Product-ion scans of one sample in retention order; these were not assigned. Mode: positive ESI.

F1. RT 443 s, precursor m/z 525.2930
107.089 (4), 242.154 (12), 260.172 (4), 270.204 (5), 271.310 (7), 281.226 (4), 283.325 (5), 298.336 (9), 349.816 (5), 373.117 (6), 393.153 (5), 422.392 (5), 467.238 (4), 484.408 (4), 505.451 (6), 509.299 (7), 509.442 (5), 522.342 (7), 522.593 (29), 523.273 (3), 523.428 (7), 523.595 (13), 523.766 (6), 525.292 (100)

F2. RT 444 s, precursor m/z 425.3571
83.085 (3), 97.104 (4), 151.151 (4), 324.311 (3), 325.322 (3), 340.357 (3), 391.267 (3), 407.289 (6), 408.294 (7), 423.326 (100), 425.356 (61)

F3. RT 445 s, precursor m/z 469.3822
123.115 (10), 130.158 (10), 172.111 (18), 181.072 (9), 278.107 (7), 293.196 (10), 332.152 (7), 369.349 (12), 403.215 (8), 429.305 (8), 431.335 (7), 445.328 (8), 448.474 (8), 449.346 (5), 450.379 (7), 466.441 (15), 467.243 (25), 467.383 (17), 469.385 (100)

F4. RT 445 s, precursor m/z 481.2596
154.167 (4), 157.101 (4), 172.111 (5), 315.159 (8), 347.176 (4), 381.401 (4), 406.408 (4), 439.342 (9), 441.292 (13), 449.432 (4), 478.420 (3), 479.391 (9), 479.722 (4), 481.260 (100)

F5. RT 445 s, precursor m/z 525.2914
85.066 (5), 185.048 (5), 187.143 (4), 191.132 (5), 217.193 (5), 225.079 (6), 236.162 (5), 252.145 (4), 260.157 (8), 288.190 (7), 289.188 (4), 297.160 (6), 342.241 (4), 389.347 (4), 398.366 (7), 410.320 (5), 465.368 (4), 467.378 (4), 484.354 (4), 485.309 (7), 506.457 (7), 522.597 (43), 523.305 (6), 523.599 (15), 525.290 (100)

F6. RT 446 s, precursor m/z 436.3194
313.205 (3), 324.186 (3), 335.285 (2), 351.191 (2), 365.236 (6), 380.262 (6), 383.359 (4), 393.320 (2), 406.298 (3), 416.390 (2), 420.340 (2), 421.293 (3), 433.226 (2), 434.359 (4), 436.322 (100)

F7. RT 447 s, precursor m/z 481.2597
130.166 (4), 324.323 (4), 347.260 (6), 428.297 (4), 439.298 (3), 440.346 (3), 441.293 (13), 442.292 (5), 462.362 (4), 478.252 (3), 478.469 (2), 479.249 (8), 479.371 (3), 481.258 (100)

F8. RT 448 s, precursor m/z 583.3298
121.107 (4), 157.100 (2), 181.097 (4), 242.958 (3), 254.070 (3), 257.097 (3), 271.909 (3), 278.178 (5), 288.185 (3), 300.197 (3), 385.143 (3), 403.098 (3), 412.197 (2), 413.155 (3), 438.111 (3), 451.243 (3), 497.282 (16), 498.280 (13), 499.279 (3), 506.282 (3), 507.287 (3), 515.402 (3), 539.330 (7), 540.332 (2), 580.348 (3), 581.365 (10), 583.331 (100)

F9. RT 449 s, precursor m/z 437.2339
179.129 (4), 434.344 (6), 435.346 (4), 437.229 (100)

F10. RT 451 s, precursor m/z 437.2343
191.164 (6), 229.158 (4), 310.229 (4), 315.154 (4), 435.203 (4), 437.230 (100)

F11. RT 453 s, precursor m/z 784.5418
122.095 (100), 123.089 (30), 124.081 (5), 383.290 (4), 450.255 (4), 457.733 (4), 495.256 (8), 496.266 (4), 551.332 (4), 552.315 (6), 607.388 (5), 608.380 (11), 697.459 (5), 782.006 (4)

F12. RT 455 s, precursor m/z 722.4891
249.166 (4), 284.270 (4), 363.174 (3), 385.130 (4), 390.200 (3), 390.691 (6), 439.200 (20), 440.207 (5), 495.258 (44), 496.268 (16), 497.258 (3), 551.330 (30), 552.337 (8), 553.326 (4), 607.387 (29), 608.394 (11), 609.393 (4), 663.460 (11), 664.478 (3), 675.405 (3), 684.568 (3), 685.436 (100), 686.437 (12), 703.454 (3)

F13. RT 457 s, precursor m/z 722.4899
383.142 (7), 390.707 (3), 391.212 (3), 439.205 (18), 440.207 (6), 495.261 (27), 496.275 (11), 504.223 (5), 551.324 (30), 552.335 (11), 553.334 (5), 607.401 (17), 607.692 (3), 608.396 (17), 663.453 (11), 664.472 (3), 685.438 (100), 686.448 (11)

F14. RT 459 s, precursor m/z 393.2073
391.201 (18), 393.209 (100)

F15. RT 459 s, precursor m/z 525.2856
159.000 (6), 175.110 (6), 272.321 (6), 437.234 (5), 522.286 (8), 522.598 (16), 523.263 (11), 523.588 (16), 525.290 (100)

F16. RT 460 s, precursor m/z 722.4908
283.263 (3), 383.142 (5), 391.198 (3), 439.208 (6), 495.264 (21), 496.271 (10), 551.328 (19), 552.340 (6), 607.393 (27), 608.389 (7), 663.461 (5), 664.463 (3), 685.434 (100), 686.446 (8)

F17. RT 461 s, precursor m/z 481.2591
314.671 (4), 441.386 (4), 478.743 (6), 479.258 (13), 481.260 (100)

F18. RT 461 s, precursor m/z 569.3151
286.180 (12), 287.190 (6), 315.214 (5), 337.118 (6), 436.206 (5), 481.243 (7), 511.257 (6), 527.320 (8), 532.280 (8), 567.020 (9), 567.310 (7), 567.437 (6), 569.312 (100)

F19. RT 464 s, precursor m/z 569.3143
286.182 (6), 287.201 (4), 289.192 (5), 316.245 (5), 343.219 (6), 481.279 (6), 482.264 (11), 526.326 (4), 531.780 (5), 551.269 (5), 552.527 (5), 567.508 (12), 569.313 (100)

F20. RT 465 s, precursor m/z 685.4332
97.096 (8), 157.115 (6), 233.112 (6), 258.148 (7), 260.159 (12), 274.182 (8), 284.268 (7), 288.189 (19), 299.060 (6), 301.214 (6), 313.183 (4), 326.307 (5), 485.331 (7), 497.261 (13), 545.295 (6), 552.313 (6), 553.377 (11), 554.374 (5), 577.337 (8), 615.358 (5), 665.432 (9), 683.459 (5), 685.426 (100)

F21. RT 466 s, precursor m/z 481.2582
148.931 (10), 261.158 (10), 271.140 (6), 314.216 (6), 440.392 (7), 450.238 (10), 478.293 (8), 478.413 (4), 479.227 (10), 479.367 (10), 481.258 (100)

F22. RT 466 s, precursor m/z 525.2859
98.097 (27), 241.190 (37), 270.311 (25), 279.186 (25), 298.344 (24), 345.150 (23), 437.387 (29), 481.351 (43), 489.411 (33), 521.260 (46), 522.589 (100), 523.253 (87), 523.600 (97)

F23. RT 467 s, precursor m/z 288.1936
146.059 (13), 147.062 (15), 174.040 (8), 175.056 (31), 186.051 (17), 188.070 (10), 200.114 (6), 214.092 (7), 260.118 (6), 286.172 (71), 288.195 (100)

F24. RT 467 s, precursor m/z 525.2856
258.137 (9), 260.149 (7), 283.268 (5), 288.192 (7), 386.328 (11), 437.226 (11), 522.594 (20), 523.590 (14), 525.281 (100)

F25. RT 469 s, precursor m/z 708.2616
299.016 (6), 301.026 (6), 317.036 (4), 335.030 (4), 383.080 (6), 399.102 (4), 415.102 (3), 417.115 (7), 433.109 (5), 463.047 (3), 595.133 (4), 611.167 (4), 651.208 (16), 652.194 (5), 653.198 (9), 667.232 (100), 667.743 (4), 668.240 (35), 669.232 (33), 670.230 (9), 685.252 (4), 708.255 (4)

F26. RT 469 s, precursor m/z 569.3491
133.082 (49), 163.116 (43), 176.063 (33), 283.271 (29), 285.173 (34), 286.169 (39), 287.189 (90), 288.194 (94), 314.207 (100), 336.111 (36), 363.283 (36), 391.876 (31), 395.316 (34), 487.935 (29), 525.404 (27), 529.430 (33), 567.337 (30), 567.459 (33), 567.629 (26)

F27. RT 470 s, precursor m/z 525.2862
133.089 (7), 162.068 (4), 260.171 (4), 269.224 (7), 270.184 (6), 289.191 (4), 296.346 (4), 298.335 (6), 311.254 (4), 320.281 (5), 325.297 (5), 336.275 (6), 371.161 (4), 442.833 (6), 483.342 (5), 484.351 (7), 486.373 (5), 500.333 (4), 522.472 (6), 522.585 (24), 523.271 (8), 523.597 (29), 525.287 (100)

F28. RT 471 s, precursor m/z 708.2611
288.197 (5), 299.027 (11), 315.051 (8), 317.035 (11), 319.023 (9), 333.055 (14), 335.056 (4), 343.060 (6), 383.086 (19), 399.095 (4), 415.107 (6), 433.116 (12), 447.041 (5), 461.063 (4), 462.076 (6), 595.136 (9), 611.191 (4), 651.203 (24), 652.211 (14), 653.205 (8), 667.240 (100), 667.724 (5), 668.236 (40), 669.234 (40), 670.241 (15), 671.212 (5), 685.248 (6), 688.251 (5)

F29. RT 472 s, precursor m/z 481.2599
174.149 (6), 216.095 (8), 217.099 (4), 222.105 (8), 311.324 (5), 441.307 (5), 478.264 (10), 479.257 (4), 479.359 (4), 481.265 (100)

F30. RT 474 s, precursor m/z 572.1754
116.054 (43), 172.116 (100), 173.118 (12), 174.109 (6), 200.913 (9), 218.925 (11), 220.910 (4), 226.957 (4), 232.123 (5), 268.014 (4), 270.126 (4), 285.026 (8), 286.033 (14), 286.195 (4), 287.030 (10), 288.037 (7), 288.186 (4), 331.964 (9), 333.978 (8), 340.039 (5), 369.089 (5), 508.234 (5), 511.244 (4), 532.782 (5), 542.818 (5), 569.314 (42), 569.863 (6), 570.319 (18)

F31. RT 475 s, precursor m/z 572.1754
116.052 (26), 133.097 (7), 149.135 (5), 168.029 (6), 172.113 (100), 173.110 (10), 180.052 (7), 208.078 (15), 248.111 (5), 249.125 (13), 286.028 (18), 287.028 (23), 288.027 (7), 308.159 (7), 313.294 (6), 318.005 (11), 331.968 (14), 337.118 (6), 369.088 (5), 371.113 (6), 451.934 (8), 511.228 (8), 527.936 (6), 532.457 (7), 539.303 (6), 569.313 (79), 570.313 (47), 570.529 (8)

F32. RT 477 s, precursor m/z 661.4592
179.071 (22), 189.054 (50), 207.066 (54), 225.076 (100), 226.086 (31), 243.088 (35), 311.301 (22), 330.238 (31), 333.152 (24), 377.218 (27), 391.299 (25), 421.242 (29), 475.808 (24), 481.298 (24), 490.321 (22), 496.309 (28), 526.300 (31), 549.334 (38), 551.317 (47), 582.348 (34), 626.341 (27), 646.456 (25), 657.360 (24), 658.096 (34), 658.391 (91), 658.505 (79), 659.346 (30), 659.512 (51)

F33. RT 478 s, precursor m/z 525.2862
169.089 (9), 203.095 (8), 260.163 (9), 270.326 (8), 275.803 (8), 276.152 (5), 369.300 (6), 437.247 (5), 481.357 (6), 483.419 (13), 485.397 (7), 487.404 (5), 509.287 (9), 521.529 (5), 522.484 (3), 522.601 (37), 523.279 (17), 523.438 (7), 523.609 (17), 525.291 (100)

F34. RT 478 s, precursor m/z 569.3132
116.076 (11), 123.094 (6), 175.101 (7), 204.086 (8), 207.066 (6), 226.957 (6), 283.262 (6), 285.024 (9), 292.193 (10), 301.118 (8), 312.314 (7), 313.182 (5), 327.257 (6), 391.286 (7), 420.170 (8), 481.259 (11), 489.446 (6), 500.322 (8), 526.402 (7), 566.294 (7), 566.452 (6), 567.328 (5), 567.493 (7), 569.318 (100)

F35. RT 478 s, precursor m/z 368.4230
283.262 (7), 285.003 (9), 324.323 (10), 366.183 (9), 366.298 (6), 366.395 (6), 368.423 (100)

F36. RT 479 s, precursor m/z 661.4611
110.032 (8), 119.041 (7), 151.073 (7), 161.063 (7), 163.077 (7), 176.090 (7), 177.132 (8), 179.072 (17), 197.073 (7), 208.067 (8), 225.074 (41), 242.930 (7), 369.693 (9), 429.248 (7), 437.208 (10), 447.315 (8), 489.318 (17), 490.323 (7), 495.275 (10), 549.332 (10), 550.341 (12), 580.214 (8), 601.438 (9), 602.447 (9), 658.366 (16), 658.514 (26), 659.385 (11), 661.467 (100)

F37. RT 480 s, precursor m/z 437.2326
100.079 (7), 127.029 (7), 163.159 (10), 172.129 (6), 371.153 (13), 389.185 (5), 435.384 (7), 437.235 (100)

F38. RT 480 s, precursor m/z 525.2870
85.096 (7), 184.105 (6), 259.116 (5), 260.186 (5), 261.183 (6), 269.170 (7), 270.316 (7), 275.275 (6), 369.338 (8), 472.229 (6), 481.365 (6), 482.367 (6), 483.355 (8), 484.357 (6), 501.391 (3), 522.303 (5), 522.590 (50), 523.474 (4), 523.601 (13), 525.292 (100)

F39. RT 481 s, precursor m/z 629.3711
130.158 (8), 178.091 (5), 283.262 (14), 312.314 (4), 316.246 (6), 325.149 (6), 427.228 (4), 433.442 (7), 441.214 (6), 495.400 (4), 497.293 (4), 525.276 (5), 552.350 (5), 553.354 (4), 559.790 (4), 597.488 (5), 625.742 (3), 626.404 (8), 626.595 (4), 626.830 (6), 627.328 (12), 629.372 (100)

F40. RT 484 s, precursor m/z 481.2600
142.942 (5), 286.176 (5), 344.283 (4), 359.394 (4), 461.428 (4), 478.758 (6), 479.245 (5), 479.385 (10), 481.259 (100)

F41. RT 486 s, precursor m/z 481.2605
192.145 (7), 204.094 (6), 341.273 (7), 425.357 (7), 478.757 (5), 479.245 (12), 479.377 (5), 481.259 (100)

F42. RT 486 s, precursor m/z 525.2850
95.079 (4), 102.128 (5), 202.041 (6), 265.275 (3), 268.163 (5), 270.303 (5), 273.140 (5), 296.324 (3), 305.211 (5), 313.327 (3), 400.364 (4), 418.223 (3), 481.365 (4), 482.384 (4), 485.390 (10), 494.023 (4), 507.458 (3), 521.613 (3), 522.327 (7), 522.596 (29), 523.230 (2), 523.441 (3), 523.596 (6), 523.784 (4), 525.283 (100)

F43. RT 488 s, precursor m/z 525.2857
122.091 (7), 205.079 (4), 268.211 (7), 297.346 (6), 305.356 (7), 320.282 (5), 387.122 (7), 393.203 (5), 467.348 (4), 482.410 (5), 488.443 (6), 501.375 (6), 522.270 (7), 522.400 (4), 522.596 (23), 522.810 (6), 523.270 (6), 523.590 (14), 525.289 (100)

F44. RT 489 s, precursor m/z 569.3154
109.063 (9), 122.098 (9), 175.066 (5), 181.045 (29), 286.179 (18), 301.128 (6), 441.279 (7), 474.485 (10), 531.398 (8), 566.574 (6), 567.305 (7), 567.569 (6), 569.312 (100)

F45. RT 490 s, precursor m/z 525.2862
150.133 (4), 198.075 (6), 228.168 (4), 256.168 (5), 260.172 (9), 261.171 (6), 270.204 (6), 270.335 (6), 288.185 (8), 387.348 (6), 425.384 (5), 437.210 (6), 457.071 (7), 482.335 (5), 483.414 (5), 485.378 (4), 522.411 (5), 522.586 (32), 523.268 (3), 523.436 (5), 523.604 (30), 525.289 (100)

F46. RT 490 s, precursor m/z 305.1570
91.052 (13), 93.064 (11), 175.058 (10), 179.061 (13), 188.068 (11), 194.201 (12), 212.234 (40), 305.157 (100)

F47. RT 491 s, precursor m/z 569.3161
122.098 (7), 123.108 (6), 153.052 (7), 181.050 (8), 182.059 (7), 286.187 (13), 289.192 (7), 311.300 (10), 441.213 (6), 450.743 (7), 538.801 (8), 548.446 (6), 566.327 (8), 567.480 (6), 569.313 (100)

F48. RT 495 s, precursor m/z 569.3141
122.098 (16), 158.967 (10), 178.115 (8), 286.186 (8), 287.190 (8), 289.061 (16), 384.242 (14), 389.256 (12), 459.321 (10), 481.270 (8), 529.459 (9), 538.281 (8), 567.348 (11), 567.462 (11), 569.308 (100)

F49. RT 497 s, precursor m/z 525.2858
130.157 (5), 240.154 (8), 255.281 (7), 268.295 (6), 282.168 (9), 285.260 (8), 291.146 (10), 298.358 (5), 311.296 (8), 387.135 (6), 455.341 (6), 467.238 (9), 507.473 (8), 510.421 (8), 522.403 (6), 522.597 (36), 523.282 (16), 523.424 (6), 523.591 (23), 523.785 (11), 525.288 (100)

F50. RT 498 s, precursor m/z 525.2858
260.160 (11), 270.318 (4), 314.195 (5), 331.174 (6), 349.171 (4), 425.316 (6), 465.434 (5), 472.250 (7), 483.362 (7), 486.375 (9), 487.399 (5), 510.361 (7), 522.281 (8), 522.584 (32), 522.762 (8), 523.285 (14), 523.413 (11), 523.578 (11), 525.281 (100)

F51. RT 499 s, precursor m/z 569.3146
130.157 (6), 177.112 (10), 189.073 (8), 230.929 (7), 261.169 (6), 270.176 (6), 283.249 (7), 304.187 (6), 311.326 (7), 421.225 (5), 566.560 (5), 567.297 (23), 569.315 (100)

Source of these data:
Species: Pseudomonas aeruginosa
Mass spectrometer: microTOF LC
This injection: genotype: transposon insertion mutant from library; extract: ethyl acetate/methanol; strain: PA14
Title: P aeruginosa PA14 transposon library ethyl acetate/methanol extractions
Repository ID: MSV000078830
